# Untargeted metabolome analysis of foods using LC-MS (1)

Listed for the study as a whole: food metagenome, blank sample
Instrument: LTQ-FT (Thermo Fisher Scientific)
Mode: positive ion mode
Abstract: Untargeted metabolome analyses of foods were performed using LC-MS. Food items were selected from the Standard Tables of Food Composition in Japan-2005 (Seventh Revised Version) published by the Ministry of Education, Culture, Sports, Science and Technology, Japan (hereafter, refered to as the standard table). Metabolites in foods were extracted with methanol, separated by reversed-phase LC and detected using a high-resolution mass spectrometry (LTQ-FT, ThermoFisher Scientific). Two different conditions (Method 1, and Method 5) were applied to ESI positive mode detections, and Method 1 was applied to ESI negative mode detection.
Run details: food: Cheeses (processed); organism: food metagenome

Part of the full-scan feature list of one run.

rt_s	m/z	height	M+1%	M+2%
2071	648.322	3.8e6	79	-
2071	950.464	2.6e6	-	-
2071	475.737	2.0e6	19	-
2075	816.882	5.5e6	84	-
2079	788.413	1.4e8	41	11
2079	394.711	8.1e7	39	-
2079	1182.121	3.2e6	109	-
2079	657.319	2.4e6	32	-
2079	401.287	1.4e6	-	-
2088	602.314	5.0e6	29	-
2092	432.234	2.7e6	45	-
2101	616.102	4.6e6	-	-
2101	845.352	4.1e6	40	-
2101	615.852	3.1e6	100	-
2101	820.797	2.1e6	131	-
2101	746.357	2.0e6	32	-
2101	493.083	1.8e6	-	-
2101	616.603	1.7e6	-	-
2101	492.882	1.5e6	-	-
2101	493.283	1.5e6	-	-
2105	381.231	1.8e6	40	-
2109	360.718	2.9e6	8	-
2109	720.429	2.6e6	40	-
2109	518.259	1.9e6	57	-
2109	631.368	1.4e6	79	-
2113	423.222	2.3e6	40	-
2122	898.451	2.1e6	47	13
2126	436.253	5.4e6	44	-
2126	257.144	3.9e6	29	-
2126	513.282	3.3e6	28	5
2126	871.499	2.5e6	63	21
2126	553.334	2.1e6	31	-
2130	624.156	2.0e6	-	-
2130	623.955	1.9e6	-	-
2130	779.942	1.7e6	-	-
2130	779.691	1.5e6	62	-
2133	431.755	5.6e6	48	-
2133	862.503	3.9e6	48	-
2137	360.212	2.4e7	18	3
2137	719.417	6.9e6	37	-
2137	295.165	4.3e6	14	-
2137	622.344	1.6e6	33	-
2137	654.371	1.4e6	-	-
2141	435.271	8.2e6	23	-
2141	698.407	7.0e6	36	9
2141	794.476	2.4e6	-	-
2141	692.863	2.2e6	69	-
2145	218.139	5.7e6	20	-
2145	743.399	3.4e6	75	-
2145	812.450	1.6e6	46	-
2153	563.797	4.7e7	62	-
2153	376.201	3.3e7	62	-
2153	1126.588	1.3e7	74	20
2153	1127.089	7.6e6	125	-
2153	520.276	5.5e6	29	6
2158	263.139	4.2e6	16	-
2166	604.289	2.2e6	60	-
2170	940.474	2.1e6	50	12
2174	528.808	4.8e6	84	-
2178	265.154	1.5e7	15	1
2178	574.765	6.9e6	58	-
2178	1148.526	4.5e6	60	18
2182	600.680	2.4e6	95	-
2186	568.124	8.0e6	-	-
2186	568.325	7.8e6	-	-
2186	709.903	7.7e6	52	-
2186	567.924	5.1e6	-	-
2186	568.525	4.9e6	-	-
2186	709.653	4.8e6	125	-
2186	568.725	2.4e6	-	-
2186	945.868	2.3e6	164	-
2186	467.274	2.2e6	49	-
2191	510.795	3.5e6	-	-
2191	510.544	3.0e6	75	-
2191	680.389	2.4e6	124	-
2195	742.398	1.4e8	40	10
2195	691.895	4.0e6	44	-
2195	553.718	3.8e6	-	-
2195	553.918	3.1e6	-	-
2195	553.517	2.8e6	13	-
2195	691.645	2.8e6	131	-
2195	554.119	1.8e6	-	-
2195	921.859	1.5e6	159	-
2199	756.317	1.7e6	31	-
2203	785.386	5.6e6	42	15
2203	591.314	4.0e6	30	-
2203	997.523	2.9e6	55	-
2203	544.280	2.7e6	-	-
2203	544.030	2.5e6	74	-
2203	725.372	1.9e6	76	-
2207	434.222	4.4e7	51	-
2207	867.436	2.1e7	49	14
2207	489.748	3.0e6	55	-
2207	978.491	2.5e6	47	-
2211	485.788	1.3e7	50	-
2211	970.570	6.8e6	49	12
2211	900.916	1.7e6	65	-
2211	713.837	1.4e6	69	-
2211	896.520	1.4e6	-	-
2211	448.764	1.4e6	47	-
